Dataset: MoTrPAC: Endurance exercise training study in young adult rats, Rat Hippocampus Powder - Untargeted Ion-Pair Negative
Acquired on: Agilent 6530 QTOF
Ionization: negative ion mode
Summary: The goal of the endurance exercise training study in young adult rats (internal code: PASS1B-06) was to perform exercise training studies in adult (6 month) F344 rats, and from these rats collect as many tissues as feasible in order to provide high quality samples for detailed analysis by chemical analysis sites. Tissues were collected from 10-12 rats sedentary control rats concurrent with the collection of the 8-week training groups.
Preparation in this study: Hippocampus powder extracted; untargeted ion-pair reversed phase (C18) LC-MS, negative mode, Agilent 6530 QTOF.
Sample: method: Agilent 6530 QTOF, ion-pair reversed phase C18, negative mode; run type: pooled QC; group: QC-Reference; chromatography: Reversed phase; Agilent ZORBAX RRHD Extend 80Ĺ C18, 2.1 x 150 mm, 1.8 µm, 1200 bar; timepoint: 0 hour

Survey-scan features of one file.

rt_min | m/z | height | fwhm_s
0.15 | 716.924 | 7.2e2 | 8
0.17 | 712.887 | 7.5e2 | 8
0.18 | 736.905 | 7.4e2 | 6
0.20 | 594.941 | 7.2e2 | 12
0.22 | 632.894 | 7.3e2 | 10
0.23 | 545.011 | 7.6e2 | 6
0.25 | 628.869 | 8.2e2 | 19
0.25 | 127.002 | 8.1e2 | 17
0.27 | 310.202 | 1.7e3 | 6
0.27 | 722.952 | 7.6e2 | 8
0.27 | 399.321 | 7.3e2 | 15
0.28 | 676.935 | 6.9e2 | 5
0.32 | 634.886 | 1.0e3 | 26
0.32 | 658.938 | 1.0e3 | 18
0.32 | 514.958 | 1.0e3 | 9
0.33 | 236.972 | 8.1e2 | 15
0.35 | 514.954 | 1.0e3 | 31
0.35 | 792.881 | 7.0e2 | 9
0.37 | 528.903 | 9.9e2 | 6
0.37 | 632.954 | 8.6e2 | 20
0.37 | 116.929 | 6.9e2 | 11
0.38 | 674.941 | 9.5e2 | 27
0.38 | 626.869 | 8.0e2 | 9
0.38 | 965.999 | 7.4e2 | 35
0.38 | 716.922 | 7.3e2 | 5
0.42 | 898.914 | 6.9e2 | 5
0.45 | 534.918 | 1.6e3 | 35
0.45 | 876.898 | 6.9e2 | 7
0.50 | 638.956 | 1.2e3 | 19
0.50 | 698.933 | 1.1e3 | 6
0.50 | 518.952 | 1.1e3 | 18
0.52 | 532.914 | 8.0e2 | 12
0.53 | 736.905 | 7.4e2 | 13
0.53 | 545.005 | 6.9e2 | 8
0.55 | 612.908 | 9.2e2 | 20
0.55 | 700.930 | 7.4e2 | 6
0.58 | 558.966 | 1.1e3 | 6
0.60 | 616.929 | 1.4e3 | 22
0.60 | 574.954 | 1.1e3 | 18
0.60 | 510.937 | 9.8e2 | 28
0.60 | 782.934 | 7.9e2 | 6
0.60 | 652.919 | 7.8e2 | 6
0.61 | 600.955 | 1.2e3 | 8
0.61 | 527.014 | 7.2e2 | 23
0.63 | 658.929 | 1.1e3 | 20
0.63 | 682.927 | 7.3e2 | 7
0.65 | 694.907 | 8.5e2 | 10
0.65 | 812.869 | 7.3e2 | 7
0.66 | 620.991 | 7.4e2 | 8
0.68 | 740.943 | 1.1e3 | 12
0.68 | 762.960 | 8.8e2 | 10
0.68 | 630.876 | 8.5e2 | 21
0.68 | 578.926 | 7.4e2 | 11
0.70 | 734.918 | 8.6e2 | 6
0.70 | 536.913 | 7.4e2 | 12
0.71 | 716.931 | 8.3e2 | 11
0.71 | 682.956 | 7.0e2 | 6
0.73 | 99.926 | 8.2e2 | 8
0.73 | 664.958 | 7.3e2 | 16
0.75 | 528.904 | 9.4e2 | 13
0.76 | 628.869 | 1.0e3 | 23
0.78 | 576.937 | 1.1e3 | 20
0.80 | 574.946 | 1.3e3 | 38
0.80 | 634.928 | 1.1e3 | 8
0.80 | 692.917 | 7.8e2 | 20
0.80 | 652.913 | 7.8e2 | 10
0.80 | 656.944 | 7.3e2 | 10
0.80 | 736.892 | 6.7e2 | 16
0.81 | 604.972 | 1.2e3 | 29
0.81 | 640.949 | 1.1e3 | 14
0.81 | 540.972 | 1.0e3 | 29
0.81 | 634.882 | 9.7e2 | 15
0.81 | 622.973 | 8.4e2 | 8
0.81 | 434.952 | 7.8e2 | 8
0.81 | 636.976 | 7.0e2 | 12
0.81 | 546.985 | 6.9e2 | 7
0.83 | 708.879 | 6.9e2 | 13
0.85 | 636.880 | 8.0e2 | 23
0.85 | 796.847 | 7.6e2 | 6
0.85 | 780.946 | 7.3e2 | 8
0.85 | 756.936 | 7.1e2 | 5
0.86 | 698.932 | 1.0e3 | 10
0.86 | 482.981 | 8.3e2 | 20
0.86 | 718.922 | 8.2e2 | 21
0.86 | 476.961 | 8.0e2 | 14
0.88 | 618.912 | 9.1e2 | 9
0.88 | 216.855 | 8.6e2 | 6
0.88 | 642.954 | 7.4e2 | 11
0.90 | 492.941 | 7.4e2 | 7
0.91 | 158.939 | 1.5e3 | 7
0.91 | 716.941 | 9.4e2 | 5
0.91 | 756.945 | 8.6e2 | 6
0.91 | 456.994 | 8.4e2 | 8
0.91 | 527.013 | 7.9e2 | 5
0.91 | 983.995 | 7.8e2 | 43
0.91 | 554.880 | 7.1e2 | 33
0.93 | 576.939 | 8.5e2 | 5
0.93 | 732.928 | 8.3e2 | 23
0.95 | 416.980 | 8.4e2 | 10
0.95 | 788.879 | 7.2e2 | 6
0.95 | 536.923 | 6.8e2 | 5
0.96 | 116.929 | 2.2e3 | 16
0.96 | 518.953 | 1.4e3 | 4
0.96 | 574.955 | 1.1e3 | 5
0.98 | 1037.930 | 2.2e3 | 21
1.01 | 1103.996 | 1.9e3 | 7
1.01 | 740.953 | 1.8e3 | 4
1.01 | 448.033 | 1.5e3 | 6
1.03 | 822.955 | 2.6e3 | 6
1.03 | 1183.499 | 2.6e3 | 6
1.03 | 904.956 | 2.4e3 | 5
1.03 | 1195.978 | 2.1e3 | 6
1.03 | 776.031 | 2.0e3 | 5
1.03 | 1051.940 | 1.7e3 | 5
1.05 | 1174.506 | 2.3e3 | 9
1.06 | 653.006 | 1.4e3 | 8
1.08 | 614.922 | 1.9e3 | 10
1.10 | 1109.509 | 2.4e3 | 6
1.10 | 389.029 | 2.4e3 | 7
1.10 | 1063.098 | 2.2e3 | 4
1.10 | 883.119 | 2.1e3 | 4
1.10 | 1161.070 | 2.0e3 | 5
1.10 | 698.925 | 1.8e3 | 5
1.10 | 1050.470 | 1.8e3 | 6
1.10 | 1084.474 | 1.8e3 | 9
1.10 | 882.042 | 1.7e3 | 5
1.10 | 969.532 | 1.2e3 | 4
1.10 | 878.897 | 1.1e3 | 5
1.11 | 1092.527 | 2.6e3 | 4
1.11 | 981.094 | 2.5e3 | 5
1.11 | 600.950 | 2.5e3 | 6
1.11 | 1125.486 | 2.4e3 | 6
1.11 | 1079.067 | 2.2e3 | 5
1.11 | 944.989 | 2.1e3 | 11
1.11 | 1091.466 | 2.0e3 | 7
1.11 | 1001.481 | 2.0e3 | 5
1.11 | 903.000 | 2.0e3 | 5
1.11 | 718.037 | 1.9e3 | 4
1.11 | 571.084 | 1.7e3 | 5
1.11 | 994.493 | 1.7e3 | 5
1.11 | 669.059 | 1.6e3 | 4
1.11 | 918.973 | 1.5e3 | 9
1.11 | 1145.098 | 1.5e3 | 4
1.11 | 1181.459 | 1.5e3 | 7
1.11 | 1019.515 | 1.4e3 | 5
1.11 | 779.066 | 1.4e3 | 4
1.13 | 763.089 | 2.2e3 | 5
1.13 | 861.069 | 2.1e3 | 4
1.13 | 751.063 | 1.9e3 | 5
1.13 | 1013.038 | 1.6e3 | 6
1.13 | 931.038 | 1.3e3 | 5
1.13 | 889.998 | 1.2e3 | 8
1.15 | 1010.529 | 2.4e3 | 5
1.15 | 766.035 | 2.4e3 | 4
1.15 | 1135.000 | 2.3e3 | 7
1.15 | 848.034 | 2.0e3 | 6
1.15 | 750.059 | 1.8e3 | 6
1.16 | 1110.011 | 2.3e3 | 6
1.16 | 1104.994 | 2.1e3 | 7
1.16 | 1052.022 | 2.0e3 | 7
1.16 | 890.994 | 1.6e3 | 8
1.16 | 1188.004 | 1.3e3 | 7
1.18 | 991.022 | 2.6e3 | 5
1.18 | 1046.996 | 2.5e3 | 5
1.18 | 595.035 | 2.3e3 | 4
1.18 | 832.985 | 2.2e3 | 10
1.18 | 940.006 | 2.0e3 | 5
1.18 | 822.963 | 2.0e3 | 7
1.18 | 497.059 | 1.7e3 | 6
1.18 | 1111.952 | 1.4e3 | 10
1.18 | 966.000 | 1.3e3 | 5
1.20 | 545.010 | 2.4e3 | 8
1.21 | 648.044 | 1.2e3 | 6
1.25 | 316.118 | 1.2e3 | 5
1.25 | 361.137 | 1.0e3 | 4
1.25 | 573.222 | 9.8e2 | 4
1.26 | 660.156 | 2.5e3 | 4
1.26 | 1138.267 | 2.5e3 | 4
1.26 | 771.062 | 2.5e3 | 4
1.26 | 1133.196 | 2.5e3 | 4
1.26 | 778.137 | 2.4e3 | 5
1.26 | 964.134 | 2.4e3 | 5
1.26 | 374.037 | 2.2e3 | 6
1.26 | 653.121 | 2.2e3 | 4
1.26 | 646.048 | 1.9e3 | 4
1.26 | 1089.150 | 1.7e3 | 4
1.26 | 1021.089 | 1.6e3 | 3
1.26 | 1153.180 | 1.1e3 | 4
1.26 | 743.145 | 8.1e2 | 4
1.28 | 589.092 | 2.6e3 | 5
1.28 | 616.129 | 2.2e3 | 5
1.28 | 741.143 | 2.2e3 | 3
1.28 | 714.108 | 2.1e3 | 4
1.28 | 991.171 | 2.0e3 | 4
1.28 | 873.231 | 2.0e3 | 4
1.28 | 214.049 | 1.9e3 | 7
1.28 | 998.245 | 1.2e3 | 4
1.28 | 523.031 | 8.7e2 | 4
1.28 | 867.158 | 7.6e2 | 7
1.30 | 1005.167 | 2.3e3 | 3
